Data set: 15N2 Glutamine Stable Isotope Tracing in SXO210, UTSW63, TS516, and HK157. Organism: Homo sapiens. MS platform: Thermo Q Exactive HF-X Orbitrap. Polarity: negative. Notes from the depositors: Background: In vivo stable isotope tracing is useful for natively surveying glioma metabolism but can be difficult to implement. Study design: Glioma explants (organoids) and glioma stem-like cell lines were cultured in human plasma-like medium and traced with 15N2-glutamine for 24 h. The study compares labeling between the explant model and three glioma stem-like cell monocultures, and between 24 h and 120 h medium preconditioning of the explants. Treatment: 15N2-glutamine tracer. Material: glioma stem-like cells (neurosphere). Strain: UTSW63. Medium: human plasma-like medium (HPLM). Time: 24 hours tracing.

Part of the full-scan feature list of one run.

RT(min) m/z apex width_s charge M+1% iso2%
15.57 115.051 4.8e4 9 - - -
15.57 384.928 4.8e4 5 - - -
15.57 174.954 4.6e4 6 - - -
15.57 127.015 4.3e4 13 - - -
15.57 139.938 4.1e4 9 - - -
15.57 112.040 4.0e4 9 - - -
15.57 150.030 3.9e4 7 - - -
15.57 140.046 3.8e4 8 - - -
15.59 96.969 4.2e5 10 - - -
15.59 385.109 2.8e5 10 - - -
15.59 164.061 1.8e5 16 - - -
15.59 122.967 9.4e4 7 - - -
15.59 115.040 8.8e4 9 - - -
15.59 160.949 8.8e4 9 - - -
15.59 129.055 6.5e4 9 - - -
15.59 244.982 6.0e4 12 - - -
15.59 134.973 5.9e4 8 - - -
15.59 232.937 5.4e4 10 - - -
15.59 129.019 4.9e4 12 - - -
15.59 217.029 4.7e4 9 - - -
15.59 122.024 4.7e4 9 - - -
